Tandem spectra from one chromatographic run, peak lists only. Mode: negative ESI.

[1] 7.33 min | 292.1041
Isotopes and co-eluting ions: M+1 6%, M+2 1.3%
```
- [58.029 3]
- [83.013 6]
- [89.023 100]
- [140.034 2]
- [142.050 16]
- [202.071 2]
- [292.105 3]
```

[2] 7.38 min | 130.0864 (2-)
```
- [77.940 1]
- [80.645 1]
- [107.874 1]
- [130.087 100]
- [133.923 1]
```

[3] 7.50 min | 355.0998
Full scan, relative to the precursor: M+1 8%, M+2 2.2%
```
- [58.029 3]
- [61.987 22]
- [83.013 8]
- [89.023 100]
- [142.050 23]
- [202.072 9]
- [292.105 40]
```

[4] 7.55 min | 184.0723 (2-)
```
- [110.035 3]
- [112.051 3]
- [125.058 7]
- [140.082 100]
- [184.073 14]
```

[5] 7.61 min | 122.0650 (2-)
```
- [54.119 7]
- [70.707 8]
- [71.012 8]
- [77.933 7]
- [80.403 8]
- [80.434 8]
- [84.016 7]
- [84.021 10]
- [84.033 8]
- [84.039 8]
- [86.351 9]
- [92.308 7]
- [133.886 11]
- [141.091 24]
- [156.159 8]
- [159.044 8]
- [171.102 100]
- [199.134 94]
```

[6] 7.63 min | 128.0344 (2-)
```
- [77.149 1]
- [82.028 2]
- [107.873 1]
- [128.035 100]
- [133.983 1]
```

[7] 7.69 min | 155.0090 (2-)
```
- [111.019 100]
- [155.009 3]
```

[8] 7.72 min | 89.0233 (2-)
```
- [54.832 1]
- [56.336 1]
- [59.013 7]
- [70.706 2]
- [70.861 1]
- [71.013 4]
- [77.162 1]
- [77.547 1]
- [77.938 1]
- [82.732 1]
- [84.412 1]
- [87.007 1]
- [89.023 100]
- [101.631 1]
- [107.875 1]
```

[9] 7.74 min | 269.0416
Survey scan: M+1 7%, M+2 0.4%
```
- [61.987 100]
- [162.055 3]
- [206.046 14]
- [225.150 4]
```

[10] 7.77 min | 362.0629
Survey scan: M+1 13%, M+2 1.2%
```
- [111.019 64]
- [155.009 100]
- [242.056 4]
```

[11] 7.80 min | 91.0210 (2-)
```
- [59.013 21]
- [59.966 12]
- [74.990 100]
- [75.961 4]
- [91.021 21]
- [93.000 72]
```

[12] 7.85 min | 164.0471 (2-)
```
- [59.013 37]
- [72.008 8]
- [107.049 7]
- [108.021 8]
- [119.049 25]
- [121.029 17]
- [134.037 21]
- [135.044 57]
- [136.052 11]
- [147.044 32]
- [164.048 23]
- [211.076 20]
- [224.084 12]
- [239.108 40]
- [240.114 8]
- [269.082 38]
- [283.098 100]
- [284.102 15]
```

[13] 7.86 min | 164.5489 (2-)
```
- [59.013 31]
- [96.222 9]
- [107.878 9]
- [119.049 12]
- [121.028 31]
- [121.040 49]
- [122.033 9]
- [134.036 12]
- [135.044 33]
- [136.047 15]
- [148.048 9]
- [149.009 28]
- [156.119 10]
- [164.549 15]
- [212.081 9]
- [240.111 42]
- [270.085 27]
- [284.102 100]
```

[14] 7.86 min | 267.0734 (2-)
```
- [92.025 14]
- [108.019 11]
- [126.030 4]
- [135.031 91]
- [151.026 11]
- [267.074 100]
```

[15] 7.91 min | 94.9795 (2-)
```
- [76.969 100]
- [94.980 38]
```

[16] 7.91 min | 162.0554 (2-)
```
- [108.045 1]
- [118.029 1]
- [119.049 4]
- [120.045 5]
- [132.044 2]
- [134.060 2]
- [144.045 1]
- [147.032 2]
- [160.040 27]
- [162.056 100]
- [184.451 1]
```

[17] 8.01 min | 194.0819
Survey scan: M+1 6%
```
- [94.029 100]
```

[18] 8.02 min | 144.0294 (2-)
```
- [72.044 5]
- [82.029 100]
- [126.019 65]
- [144.031 5]
```

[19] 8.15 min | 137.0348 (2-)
```
- [66.033 4]
- [93.045 100]
- [137.035 17]
```

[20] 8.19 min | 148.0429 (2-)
```
- [64.411 6]
- [64.976 5]
- [66.021 5]
- [73.119 5]
- [73.194 5]
- [76.337 5]
- [79.730 5]
- [79.767 5]
- [79.938 5]
- [83.434 6]
- [100.039 37]
- [100.648 6]
- [101.161 5]
- [107.868 8]
- [134.165 6]
- [137.431 5]
- [148.043 100]
- [156.495 5]
```

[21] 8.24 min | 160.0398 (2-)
```
- [70.688 1]
- [86.354 1]
- [104.049 1]
- [131.037 3]
- [132.045 3]
- [133.887 1]
- [156.173 1]
- [160.040 100]
```

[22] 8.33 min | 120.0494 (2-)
```
- [58.935 5]
- [59.013 100]
- [68.056 4]
- [70.694 5]
- [79.665 5]
- [82.818 4]
- [83.049 51]
- [87.239 5]
- [96.222 4]
- [99.044 5]
- [109.064 6]
- [121.778 5]
- [135.080 22]
- [137.096 4]
- [160.827 5]
- [163.541 4]
- [181.086 53]
```

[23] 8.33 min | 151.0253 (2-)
```
- [65.013 1]
- [83.024 6]
- [108.019 13]
- [109.003 5]
- [123.045 1]
- [124.015 1]
- [126.030 1]
- [136.016 1]
- [151.026 100]
- [156.016 1]
```

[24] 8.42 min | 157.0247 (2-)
```
- [70.029 25]
- [71.024 4]
- [113.035 100]
- [113.059 2]
- [114.019 15]
- [157.025 17]
```

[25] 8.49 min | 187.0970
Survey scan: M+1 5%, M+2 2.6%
```
- [97.065 4]
- [123.081 2]
- [125.096 86]
- [169.086 2]
- [187.097 100]
```

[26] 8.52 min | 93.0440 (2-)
```
- [58.933 9]
- [59.984 38]
- [70.695 8]
- [71.013 100]
- [73.449 8]
- [74.989 11]
- [76.588 9]
- [76.986 37]
- [80.012 9]
- [80.017 10]
- [83.653 8]
- [83.667 12]
- [83.707 10]
- [83.756 10]
- [83.801 9]
- [87.632 9]
- [94.997 32]
- [107.872 12]
```

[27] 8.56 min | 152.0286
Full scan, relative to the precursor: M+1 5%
```
- [108.019 7]
- [108.045 2]
- [109.016 4]
- [109.023 18]
- [127.033 1]
- [152.030 100]
```

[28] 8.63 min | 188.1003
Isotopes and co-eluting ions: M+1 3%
```
- [71.013 4]
- [98.068 2]
- [124.084 2]
- [125.096 10]
- [126.100 73]
- [145.061 7]
- [170.089 2]
- [188.101 100]
```

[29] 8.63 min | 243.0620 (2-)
```
- [110.024 4]
- [111.019 3]
- [140.035 6]
- [153.030 100]
- [183.041 12]
- [183.092 3]
- [199.134 3]
- [243.063 30]
```

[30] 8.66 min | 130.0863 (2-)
```
- [70.694 1]
- [73.999 1]
- [74.031 1]
- [77.120 1]
- [80.731 1]
- [80.756 1]
- [81.928 1]
- [84.283 1]
- [84.288 1]
- [84.434 1]
- [86.363 1]
- [88.419 1]
- [96.223 1]
- [97.262 1]
- [107.874 1]
- [121.786 1]
- [130.087 100]
- [133.979 1]
```

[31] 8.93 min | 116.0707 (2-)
```
- [70.619 1]
- [70.705 1]
- [73.658 1]
- [76.897 1]
- [76.958 1]
- [77.953 1]
- [80.293 1]
- [83.886 1]
- [84.047 1]
- [87.832 1]
- [96.238 1]
- [116.071 100]
- [133.796 1]
- [133.808 1]
```

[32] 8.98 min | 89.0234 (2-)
```
- [58.939 2]
- [59.012 2]
- [64.419 1]
- [70.486 2]
- [70.557 1]
- [71.013 4]
- [73.592 2]
- [76.678 2]
- [76.750 1]
- [76.756 2]
- [80.204 1]
- [80.215 1]
- [83.889 1]
- [86.366 1]
- [89.023 100]
- [96.233 1]
- [101.497 2]
- [107.885 2]
```

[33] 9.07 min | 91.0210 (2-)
```
- [59.013 6]
- [59.966 10]
- [74.990 100]
- [75.961 4]
- [91.021 16]
- [93.000 69]
```

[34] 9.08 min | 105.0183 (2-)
```
- [59.013 10]
- [62.849 1]
- [70.699 1]
- [72.992 36]
- [75.008 24]
- [76.360 1]
- [76.431 2]
- [77.948 1]
- [79.865 1]
- [79.870 2]
- [83.507 2]
- [83.541 2]
- [86.370 1]
- [87.471 2]
- [91.686 2]
- [91.692 2]
- [96.229 2]
- [105.018 100]
```

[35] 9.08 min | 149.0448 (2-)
```
- [50.063 2]
- [50.430 1]
- [53.420 2]
- [54.128 2]
- [54.952 2]
- [55.719 2]
- [58.938 2]
- [59.013 34]
- [64.418 2]
- [70.699 2]
- [71.964 2]
- [77.946 2]
- [85.028 8]
- [91.795 2]
- [130.938 2]
- [131.034 28]
- [149.045 100]
```

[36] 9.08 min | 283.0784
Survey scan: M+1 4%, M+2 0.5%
```
- [61.987 100]
- [108.019 9]
- [151.026 17]
```

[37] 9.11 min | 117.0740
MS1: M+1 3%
```
- [58.937 1]
- [76.896 2]
- [76.918 1]
- [76.932 1]
- [76.970 1]
- [77.015 1]
- [84.058 2]
- [84.068 1]
- [84.084 1]
- [84.115 1]
- [88.104 1]
- [107.882 1]
- [117.074 100]
```

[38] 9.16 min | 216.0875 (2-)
```
- [69.033 1]
- [72.992 3]
- [86.060 3]
- [87.044 17]
- [88.039 3]
- [97.029 5]
- [102.055 14]
- [115.039 23]
- [126.091 1]
- [128.035 29]
- [128.107 4]
- [138.055 3]
- [146.045 3]
- [154.086 1]
- [156.240 1]
- [172.097 24]
- [198.077 15]
- [216.088 100]
```

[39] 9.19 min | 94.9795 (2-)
```
- [76.969 100]
- [94.980 40]
```

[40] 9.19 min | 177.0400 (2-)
```
- [57.033 3]
- [59.013 4]
- [85.028 2]
- [87.008 100]
- [129.018 13]
- [177.040 20]
```

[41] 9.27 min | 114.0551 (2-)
```
- [51.146 1]
- [66.034 2]
- [70.696 1]
- [73.612 1]
- [77.065 1]
- [86.024 1]
- [86.362 1]
- [101.649 1]
- [112.039 1]
- [114.055 100]
- [133.970 1]
```

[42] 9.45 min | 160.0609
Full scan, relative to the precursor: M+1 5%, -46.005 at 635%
```
- [70.065 4]
- [71.012 4]
- [86.024 2]
- [88.039 53]
- [114.055 13]
- [115.075 6]
- [116.070 73]
- [116.078 37]
- [142.058 3]
- [160.059 100]
```

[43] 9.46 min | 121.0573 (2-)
```
- [59.984 41]
- [77.157 28]
- [77.198 26]
- [77.939 30]
- [80.646 30]
- [80.673 27]
- [84.353 27]
- [84.381 28]
- [107.876 32]
- [117.627 26]
- [121.057 100]
- [133.940 34]
- [141.090 30]
- [156.219 32]
- [156.231 40]
- [181.123 40]
- [184.477 27]
- [184.584 26]
```

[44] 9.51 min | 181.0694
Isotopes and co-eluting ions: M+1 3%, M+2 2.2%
```
- [58.935 1]
- [70.917 1]
- [72.008 9]
- [73.011 3]
- [74.022 1]
- [77.939 1]
- [93.034 4]
- [94.037 8]
- [119.050 2]
- [120.053 15]
- [134.049 1]
- [163.040 1]
- [163.111 1]
- [164.043 43]
- [181.070 100]
```

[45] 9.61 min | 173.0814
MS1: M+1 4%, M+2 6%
```
- [57.033 2]
- [83.049 6]
- [109.065 3]
- [111.081 83]
- [129.091 6]
- [173.082 100]
```

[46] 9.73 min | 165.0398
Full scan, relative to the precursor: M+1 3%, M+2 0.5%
```
- [57.033 1]
- [59.013 7]
- [71.013 3]
- [72.992 4]
- [75.008 48]
- [85.028 2]
- [87.008 2]
- [111.008 1]
- [121.029 1]
- [129.019 4]
- [147.029 14]
- [149.009 2]
- [165.040 100]
```

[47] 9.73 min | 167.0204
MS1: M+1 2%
```
- [69.008 3]
- [73.901 1]
- [77.066 1]
- [79.956 1]
- [80.964 1]
- [96.019 5]
- [97.003 1]
- [122.967 1]
- [123.081 1]
- [124.014 24]
- [142.025 1]
- [167.021 100]
```

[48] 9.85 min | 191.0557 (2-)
```
- [59.013 1]
- [71.013 1]
- [85.029 10]
- [87.008 1]
- [93.034 4]
- [109.028 1]
- [111.044 1]
- [127.039 1]
- [173.045 1]
- [191.056 100]
```

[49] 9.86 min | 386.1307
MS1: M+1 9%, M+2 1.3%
```
- [59.013 2]
- [75.008 12]
- [165.040 100]
```

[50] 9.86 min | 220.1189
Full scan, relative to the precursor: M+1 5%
```
- [60.992 100]
- [99.044 22]
- [128.072 4]
- [158.118 13]
```

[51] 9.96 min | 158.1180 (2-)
```
- [71.013 3]
- [73.283 1]
- [76.505 1]
- [76.519 1]
- [77.943 1]
- [79.971 1]
- [83.650 1]
- [83.698 1]
- [87.552 1]
- [87.596 1]
- [87.634 1]
- [91.821 1]
- [99.044 1]
- [107.882 1]
- [114.055 6]
- [128.071 1]
- [134.262 1]
- [158.118 100]
```

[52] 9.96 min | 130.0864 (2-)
```
- [54.128 2]
- [70.672 2]
- [70.698 2]
- [73.674 1]
- [77.056 2]
- [80.337 1]
- [92.432 1]
- [96.230 2]
- [107.883 2]
- [121.788 2]
- [130.087 100]
- [132.874 1]
```

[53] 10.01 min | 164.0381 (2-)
```
- [60.974 12]
- [63.961 57]
- [72.008 18]
- [76.969 57]
- [79.956 64]
- [80.515 4]
- [84.188 3]
- [100.039 93]
- [101.607 4]
- [107.886 4]
- [118.942 3]
- [121.783 4]
- [133.936 3]
- [147.045 32]
- [149.014 6]
- [156.223 4]
- [164.038 100]
- [184.566 4]
```

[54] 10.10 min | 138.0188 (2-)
```
- [66.034 9]
- [79.956 23]
- [80.964 8]
- [94.029 100]
- [138.019 25]
```

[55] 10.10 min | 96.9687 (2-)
```
- [58.935 5]
- [60.992 57]
- [64.627 5]
- [73.305 5]
- [76.238 6]
- [76.969 34]
- [77.827 6]
- [78.958 30]
- [78.966 100]
- [83.329 8]
- [83.432 5]
- [83.500 7]
- [83.535 6]
- [83.579 5]
- [87.250 8]
- [91.649 7]
- [100.972 6]
- [107.875 9]
```

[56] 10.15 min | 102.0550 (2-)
```
- [51.998 1]
- [54.126 1]
- [64.414 1]
- [65.215 1]
- [65.658 1]
- [70.752 1]
- [70.756 1]
- [70.904 1]
- [77.027 1]
- [77.039 1]
- [80.513 1]
- [84.198 1]
- [84.203 1]
- [84.209 1]
- [86.362 1]
- [88.187 2]
- [88.250 1]
- [102.055 100]
```

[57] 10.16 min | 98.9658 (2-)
```
- [52.380 13]
- [55.645 19]
- [59.162 13]
- [59.236 15]
- [60.992 100]
- [64.420 13]
- [74.032 12]
- [75.743 14]
- [101.623 17]
- [107.882 17]
```

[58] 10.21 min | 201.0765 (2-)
```
- [59.013 3]
- [79.054 1]
- [79.755 1]
- [83.504 1]
- [85.028 1]
- [87.180 1]
- [95.086 10]
- [121.787 1]
- [127.075 4]
- [139.076 30]
- [145.098 7]
- [157.086 33]
- [183.066 25]
- [184.732 1]
- [186.949 1]
- [201.077 100]
- [213.045 1]
- [221.589 1]
```

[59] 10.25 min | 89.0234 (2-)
```
- [54.128 1]
- [58.936 1]
- [59.013 2]
- [71.013 4]
- [77.944 2]
- [83.993 1]
- [86.366 1]
- [89.023 100]
- [107.882 2]
```

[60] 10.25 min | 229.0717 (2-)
```
- [59.013 2]
- [69.034 9]
- [76.360 1]
- [79.789 1]
- [79.795 1]
- [83.440 1]
- [83.460 1]
- [83.466 1]
- [86.360 1]
- [87.045 1]
- [100.994 1]
- [114.055 9]
- [123.081 18]
- [141.091 19]
- [167.071 50]
- [185.082 39]
- [211.060 9]
- [229.072 100]
```

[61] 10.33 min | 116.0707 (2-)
```
- [54.126 3]
- [56.985 2]
- [60.091 2]
- [64.415 3]
- [70.103 3]
- [70.697 4]
- [73.592 2]
- [73.738 3]
- [76.958 3]
- [76.975 3]
- [80.459 4]
- [84.128 4]
- [84.159 3]
- [84.219 2]
- [88.081 3]
- [96.224 3]
- [116.071 100]
- [133.882 3]
```

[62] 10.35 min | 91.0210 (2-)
```
- [59.013 3]
- [59.966 11]
- [74.990 100]
- [75.961 3]
- [91.021 19]
- [93.000 69]
```

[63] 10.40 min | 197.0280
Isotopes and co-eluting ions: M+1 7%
```
- [108.045 29]
- [109.048 82]
- [152.035 15]
- [153.038 100]
- [197.028 41]
```

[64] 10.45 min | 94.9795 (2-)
```
- [76.969 100]
- [94.980 41]
```

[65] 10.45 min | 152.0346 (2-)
```
- [108.045 100]
- [152.035 23]
```

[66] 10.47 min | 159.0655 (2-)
```
- [81.034 3]
- [95.049 14]
- [97.065 100]
- [115.076 71]
- [141.055 3]
- [159.066 94]
```

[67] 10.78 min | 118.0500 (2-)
```
- [72.008 75]
- [74.024 100]
- [107.879 2]
- [118.050 42]
```

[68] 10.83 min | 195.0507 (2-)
```
- [59.013 8]
- [71.013 7]
- [72.992 3]
- [75.008 24]
- [79.896 1]
- [83.571 2]
- [83.577 1]
- [87.008 11]
- [89.023 3]
- [99.008 7]
- [105.018 22]
- [129.018 25]
- [134.200 1]
- [147.029 14]
- [159.029 5]
- [177.040 20]
- [195.051 100]
- [211.224 2]
```

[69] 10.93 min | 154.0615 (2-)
```
- [66.034 1]
- [67.029 3]
- [72.008 4]
- [77.283 1]
- [80.037 4]
- [81.045 6]
- [82.995 1]
- [93.045 28]
- [108.056 3]
- [109.040 2]
- [110.032 1]
- [110.071 8]
- [136.051 5]
- [137.035 20]
- [154.062 100]
- [156.353 1]
```

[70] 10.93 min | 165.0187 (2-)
```
- [59.013 6]
- [71.013 4]
- [72.992 3]
- [75.008 51]
- [85.028 3]
- [87.007 3]
- [99.008 3]
- [121.029 100]
- [121.064 2]
- [129.018 18]
- [147.030 4]
- [149.010 4]
- [165.019 16]
```

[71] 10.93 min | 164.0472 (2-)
```
- [64.413 10]
- [70.695 12]
- [72.008 13]
- [73.593 10]
- [73.699 9]
- [73.792 11]
- [73.870 11]
- [77.939 12]
- [80.608 12]
- [84.298 14]
- [107.874 13]
- [120.081 13]
- [147.044 100]
- [151.272 10]
- [156.110 24]
- [156.124 10]
- [164.048 19]
- [184.493 13]
```

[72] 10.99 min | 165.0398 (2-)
```
- [75.008 12]
- [121.029 100]
- [129.018 4]
- [165.039 19]
```

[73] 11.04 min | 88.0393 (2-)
```
- [53.891 1]
- [55.805 1]
- [58.932 1]
- [65.094 1]
- [67.783 1]
- [70.522 1]
- [70.617 1]
- [70.702 1]
- [76.800 1]
- [76.805 1]
- [76.861 1]
- [77.760 1]
- [80.315 1]
- [80.487 1]
- [84.018 1]
- [88.039 100]
- [96.221 1]
- [107.870 1]
```

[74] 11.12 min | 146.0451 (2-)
```
- [70.692 2]
- [76.938 2]
- [77.939 3]
- [77.968 2]
- [80.058 2]
- [85.029 100]
- [102.055 10]
- [102.062 2]
- [103.050 12]
- [107.871 3]
- [121.777 2]
- [133.663 2]
- [146.045 19]
- [155.897 3]
```

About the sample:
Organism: Homo sapiens
Acquired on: Thermo Q Exactive HF hybrid Orbitrap
Sample: clinical group: peanut allergic; material: feces; allergic infant: Allergic 8 yrs; chromatography: HILIC; SeQuant ZIC-pHILIC (150 x 2.1 mm,5um)
Title: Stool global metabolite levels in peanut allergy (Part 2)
